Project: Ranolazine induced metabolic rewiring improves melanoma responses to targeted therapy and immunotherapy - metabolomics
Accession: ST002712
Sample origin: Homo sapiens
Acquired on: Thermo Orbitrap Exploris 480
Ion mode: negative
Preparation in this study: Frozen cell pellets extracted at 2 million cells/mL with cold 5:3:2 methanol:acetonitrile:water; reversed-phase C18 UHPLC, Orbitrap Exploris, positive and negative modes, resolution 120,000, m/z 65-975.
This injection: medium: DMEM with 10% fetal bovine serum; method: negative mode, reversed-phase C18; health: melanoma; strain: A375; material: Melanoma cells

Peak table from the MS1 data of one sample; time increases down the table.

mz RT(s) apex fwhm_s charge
295.228 137 2.8e5 2 -
805.486 137 2.4e5 3 1
93.001 137 8.1e4 1 -
97.579 137 5.3e4 4 -
424.274 137 2.4e5 16 -
293.179 137 9.9e4 1 -
339.254 137 8.3e4 4 -
97.947 137 6.9e4 1 -
129.976 137 6.4e4 3 -
319.228 137 3.8e5 2 -
791.544 137 1.0e5 5 -
413.231 137 6.9e4 5 -
257.103 137 5.9e4 2 -
831.503 137 7.0e5 4 1
500.278 137 3.9e5 3 1
864.569 137 3.8e5 14 -
793.502 137 2.7e5 2 -
763.511 137 2.4e5 8 -
535.413 137 2.1e5 10 -
418.344 137 1.8e5 16 -
599.508 137 1.3e5 3 -
736.492 137 1.3e5 2 -
406.307 137 9.6e4 3 -
536.406 137 9.0e4 3 -
678.552 137 8.1e4 3 -
614.563 137 7.8e4 7 -
705.572 137 7.6e4 3 -
786.673 137 7.2e4 4 -
913.582 137 7.1e4 2 -
231.087 137 5.9e4 2 -
399.275 138 2.3e5 1 -
241.181 138 2.0e5 1 -
446.242 138 1.5e5 13 -
762.959 138 8.7e4 4 -
221.155 138 4.8e5 2 -
564.097 138 1.8e5 1 -
890.584 138 7.5e4 2 -
503.162 138 6.6e4 3 -
173.083 138 2.8e5 2 -
345.243 138 2.7e5 1 -
143.036 138 1.9e5 1 -
286.944 138 1.9e5 1 -
187.062 138 1.4e5 3 -
185.083 138 1.3e5 1 -
865.572 138 1.2e5 9 -
794.506 138 1.1e5 5 -
86.025 138 9.2e4 9 -
426.188 138 2.8e5 1 -
613.033 138 2.3e5 2 -
581.372 138 1.7e5 5 1
761.448 138 1.7e5 5 -
888.569 138 1.6e5 7 -
534.354 138 1.3e5 7 -
773.533 138 1.3e5 15 -
791.556 138 9.9e4 3 -
413.291 138 9.3e4 2 -
395.239 138 9.2e4 5 -
481.302 138 8.6e4 7 -
134.865 138 8.5e4 21 -
809.516 138 7.5e4 10 -
87.393 138 5.1e4 6 -
863.565 139 6.7e5 14 -
227.399 139 4.9e5 3 -
738.508 139 4.3e5 9 1
525.201 139 2.7e5 9 -
355.249 139 1.3e5 4 -
911.565 139 9.6e4 4 -
849.549 139 5.9e4 2 -
74.025 139 8.6e4 6 -
87.728 139 6.0e4 12 -
65.015 139 5.2e5 1 -
99.020 139 1.8e5 2 -
379.147 139 1.2e5 1 -
103.040 139 8.4e4 8 -
590.267 139 7.2e4 3 -
341.270 140 1.8e5 2 -
933.550 140 1.5e5 2 1
433.344 140 1.3e5 3 -
722.513 140 9.2e4 5 -
113.024 140 8.3e4 2 -
643.534 140 8.0e4 1 -
377.273 140 7.5e4 5 -
329.233 140 6.9e4 4 -
281.212 140 6.1e4 1 -
422.258 140 5.9e4 4 -
552.273 140 1.3e5 2 -
197.155 140 8.5e4 3 -
355.285 140 8.3e4 2 -
589.469 140 6.7e4 5 -
111.000 140 6.3e4 2 -
461.203 140 5.8e4 2 -
408.279 140 5.3e4 2 -
127.001 140 6.7e5 5 -
71.014 140 1.9e5 29 -
760.947 140 1.3e5 9 -
381.260 140 1.1e5 13 -
301.239 140 7.2e4 4 -
521.219 140 5.3e4 2 -
845.535 140 2.3e5 4 1
491.360 140 2.0e5 2 -
769.503 140 1.1e5 5 -
449.312 140 1.1e5 2 -
119.947 140 8.3e4 8 -
149.995 140 7.5e4 6 -
102.957 140 6.8e4 5 -
515.450 141 5.0e5 1 1
128.010 141 4.2e5 9 -
896.538 141 1.3e5 5 -
168.989 141 7.6e4 15 -
135.971 141 6.5e4 3 -
267.158 141 5.4e4 1 -
389.292 141 5.9e5 7 -
409.273 141 4.6e5 2 -
419.302 141 3.4e5 2 1
319.213 141 3.4e5 1 -
673.482 141 2.0e5 17 -
368.193 141 1.6e5 5 -
309.184 141 1.5e5 2 -
436.292 141 1.2e5 4 -
411.270 141 1.2e5 3 -
379.244 141 1.1e5 7 -
413.231 141 8.2e4 4 -
390.329 141 7.4e4 3 -
91.058 141 7.3e4 2 -
308.198 141 7.1e4 3 -
84.502 141 6.2e4 2 -
539.326 141 6.1e4 9 -
788.525 141 2.9e5 10 -
526.203 141 1.4e5 9 -
526.294 141 1.3e5 2 -
551.363 141 1.0e5 6 -
80.917 141 9.5e4 9 -
363.185 141 7.2e4 2 -
285.207 141 7.1e4 4 -
758.579 141 6.2e4 2 -
871.551 142 1.9e5 4 1
97.328 142 1.7e5 2 -
423.074 142 1.5e5 1 -
149.010 142 1.1e5 1 -
166.040 142 1.0e5 1 -
167.038 142 9.9e4 1 -
568.982 142 9.8e4 1 -
369.265 142 6.3e4 3 -
442.266 142 6.2e4 3 -
283.228 142 2.1e5 2 -
585.529 142 1.4e5 13 1
375.278 142 1.1e5 8 -
612.386 142 9.4e4 2 -
125.900 142 7.6e4 6 -
119.035 142 6.1e4 4 -
269.249 142 5.2e4 3 -
407.257 142 5.4e5 2 1
417.286 142 5.1e5 2 1
285.244 142 1.7e5 3 -
342.173 142 1.7e5 15 -
389.331 142 1.7e5 13 -
435.279 142 1.2e5 3 -
98.025 142 1.1e5 10 -
569.329 142 8.6e4 1 -
393.313 142 6.3e4 3 -
229.108 142 5.6e4 4 -
160.911 142 5.5e4 3 -
329.288 143 3.0e5 28 1
403.270 143 2.0e5 1 -
913.581 143 7.3e4 3 -
413.291 143 7.1e4 2 -
761.534 143 6.3e4 9 -
213.150 143 6.1e4 2 -
201.077 143 5.8e4 7 -
259.119 143 5.2e4 3 -
315.145 143 5.1e4 2 -
845.516 143 3.0e5 3 -
410.276 143 1.1e5 3 -
355.089 143 1.0e5 1 -
589.469 143 5.9e4 2 -
890.585 143 5.8e4 3 -
366.222 143 7.0e5 6 -
98.171 143 6.3e5 1 -
95.280 143 5.3e5 1 -
427.306 143 1.4e5 1 -
115.004 143 5.8e4 1 -
528.273 143 1.1e5 4 -
112.955 143 8.6e4 3 -
575.417 143 6.6e4 2 -
259.013 143 5.4e4 4 -
281.249 144 6.4e4 4 -
145.051 144 5.4e4 2 -
95.280 144 5.9e5 1 -
795.518 144 4.4e5 3 1
95.392 144 2.5e5 2 -
767.487 144 2.0e5 4 1
327.254 144 1.8e5 2 -
965.538 144 1.5e5 3 1
266.151 144 8.6e4 8 -
221.136 144 8.3e4 2 -
372.160 144 7.4e4 4 -
98.394 144 2.9e5 2 -
884.594 144 1.8e5 2 -
220.886 144 1.4e5 2 -
674.485 144 1.3e5 1 -
538.377 144 8.8e4 2 -
100.934 144 8.8e4 5 -
369.259 144 8.6e4 6 -
93.001 144 6.3e4 2 -
95.503 144 5.4e4 2 -
196.028 144 1.7e5 14 -
129.019 144 1.2e5 3 -
201.958 144 1.1e5 2 -
418.289 144 9.3e4 3 -
599.508 144 8.3e4 5 -
214.859 144 5.6e4 3 -
131.990 144 5.6e4 2 -
157.051 145 1.9e5 2 -
797.524 145 7.9e4 2 -
365.272 145 6.8e4 2 -
719.487 145 6.1e4 3 -
250.145 145 6.3e5 2 1
665.440 145 5.9e5 3 1
426.188 145 1.7e5 5 -
309.174 145 1.2e5 2 -
699.497 145 1.2e5 8 -
646.454 145 1.1e5 5 -
126.905 145 6.6e4 3 -
821.534 145 6.0e5 2 1
173.046 145 2.9e5 33 -
315.254 145 2.3e5 2 -
137.941 145 1.1e5 21 -
705.571 145 7.0e4 6 -
407.257 145 5.8e5 3 -
434.276 145 2.2e5 2 -
692.459 145 1.8e5 4 -
401.141 145 1.7e5 12 -
299.223 145 1.5e5 1 -
793.502 145 1.4e5 1 -
97.328 145 1.4e5 3 -
101.062 145 1.1e5 2 -
743.524 145 9.0e4 3 -
297.280 145 9.0e4 4 -
345.168 145 8.0e4 12 -
273.134 145 7.1e4 9 -
101.173 145 5.1e4 2 -
409.254 146 1.9e5 3 -
344.170 146 5.0e4 3 -
895.534 146 2.6e5 3 -
227.402 146 2.4e5 2 -
140.986 146 7.4e4 6 -
279.127 146 7.0e4 4 -
160.911 146 6.1e4 5 -
281.173 147 1.7e5 1 -
359.244 147 8.6e4 2 -
111.000 147 6.7e4 6 -
299.259 147 6.3e5 2 1
505.375 147 4.2e5 1 1
388.155 147 2.9e5 2 -
673.563 147 1.5e5 1 -
134.866 147 5.2e4 2 -
691.456 147 5.2e5 4 -
92.614 147 3.5e5 4 -
345.228 147 2.0e5 1 -
166.994 147 1.4e5 16 -
677.449 147 9.4e4 2 -
538.377 147 9.4e4 2 -
103.040 147 9.2e4 3 -
425.328 147 8.7e4 2 -
419.152 147 8.4e4 2 -
133.992 147 8.3e4 11 -
301.166 147 7.5e4 1 -
89.723 147 7.3e4 2 -
87.045 147 7.2e4 2 -
214.189 147 6.7e4 2 -
390.329 147 6.5e4 2 -
472.258 147 6.5e4 4 -
86.173 147 6.3e4 3 -
100.934 147 6.3e4 6 -
341.181 147 5.3e4 2 -
393.286 147 5.2e4 6 -
317.197 147 5.5e5 2 -
331.213 147 3.5e5 2 -
92.725 147 1.5e5 4 -
557.333 147 8.5e4 3 -
101.061 147 8.4e4 5 -
298.247 148 1.7e5 2 -
627.539 148 1.1e5 2 -
145.051 148 1.1e5 2 -
427.182 148 9.2e4 10 -
455.267 148 7.1e4 5 -
407.283 148 6.1e4 2 -
439.247 148 1.4e5 3 -
403.270 148 1.2e5 3 -
129.092 148 1.4e5 2 -
463.291 148 1.2e5 4 -
554.289 148 8.3e4 3 -
449.276 148 6.2e4 4 -
481.302 148 5.9e4 6 -
474.347 149 8.8e4 1 -
580.363 149 7.2e4 2 -
118.918 149 6.7e4 7 -
743.487 149 6.1e5 4 -
717.471 149 5.0e5 5 1
771.519 149 3.7e5 3 1
469.283 149 2.4e5 14 -
97.328 149 1.8e5 5 -
426.188 149 1.5e5 3 -
84.009 149 1.1e5 4 -
501.366 149 9.7e4 1 -
671.466 149 8.1e4 9 -
86.173 149 7.2e4 4 -
390.329 149 6.7e4 2 -
158.912 149 6.5e4 4 -
213.150 149 6.4e4 5 -
85.030 149 6.2e4 15 -
343.177 149 6.0e4 5 -
581.371 149 5.8e4 2 -
291.200 149 5.7e4 2 -
125.900 149 5.1e4 2 -
389.292 149 5.0e5 5 -
269.212 149 4.7e5 2 1
341.270 149 2.2e5 2 -
143.108 149 2.1e5 2 -
257.103 149 6.6e4 3 -
119.035 149 5.7e4 2 -
862.543 150 2.1e5 4 -
375.278 150 8.6e4 1 -
614.563 150 6.7e4 5 -
590.267 150 5.6e4 5 -
369.301 150 2.5e5 2 1
225.186 150 2.3e5 2 -
555.481 150 9.1e4 2 -
219.175 150 1.5e5 5 -
867.539 150 7.6e4 2 -
409.272 150 6.8e4 4 -
285.244 150 5.6e4 3 -
455.277 150 5.6e4 3 -
95.504 150 2.8e5 2 -
429.286 150 1.6e5 2 -
409.262 150 6.3e4 3 -
369.267 150 6.2e4 4 -
466.266 150 5.3e4 5 -
594.376 151 2.2e5 8 -
95.616 151 1.3e5 4 -
561.438 151 7.3e4 8 -
703.599 151 6.5e4 3 -
271.228 151 3.9e5 2 1
389.296 151 2.6e5 2 -
744.491 151 2.2e5 4 -
367.270 151 1.3e5 7 -
430.216 151 1.1e5 5 -
526.203 151 8.4e4 8 -
873.541 151 6.5e5 2 -
389.292 151 5.3e5 5 -
899.556 151 2.4e5 2 -
96.838 151 1.7e5 2 -
539.326 151 7.3e4 7 -
185.082 151 6.1e4 5 -
419.320 151 5.8e4 1 -
185.118 151 8.0e4 22 -
372.294 151 7.2e4 3 -
243.124 151 7.0e4 5 -
677.448 152 6.7e4 1 -
247.119 152 4.8e5 2 -
106.041 152 2.9e5 4 -
631.513 152 2.3e5 2 1
565.348 152 1.6e5 4 -
874.543 152 1.5e5 2 -
797.534 152 9.9e4 4 -
581.372 152 7.8e4 4 -
96.949 152 7.1e4 2 -
369.259 152 7.0e4 3 -
487.268 152 6.4e4 3 -
917.612 152 6.3e4 3 -
473.403 152 5.8e4 2 -
379.244 152 5.7e4 4 -
719.488 152 5.6e4 2 -
352.201 152 5.0e4 2 -
171.139 152 2.8e5 2 -
534.354 152 1.2e5 5 -
426.188 152 1.2e5 6 -
793.502 152 1.1e5 4 -
607.422 152 7.7e4 2 -
618.485 152 7.5e4 5 -
775.610 152 5.2e4 1 -
423.275 153 2.2e5 1 -
437.291 153 5.7e5 2 1
413.246 153 3.6e5 2 1
165.041 153 1.0e5 3 -
239.060 153 4.4e5 3 -
564.344 153 4.1e5 4 -
788.524 153 2.4e5 8 -
585.528 153 1.8e5 11 -
240.059 153 7.6e4 3 -
126.905 153 6.1e4 3 -
557.497 153 5.8e4 2 -
243.087 153 5.7e4 3 -
429.213 153 5.0e5 2 -
819.519 153 2.4e5 2 1
678.553 153 1.7e5 4 -
223.028 153 1.6e5 4 -
461.203 153 1.6e5 2 -
705.572 153 1.2e5 2 -
381.260 153 1.2e5 3 -
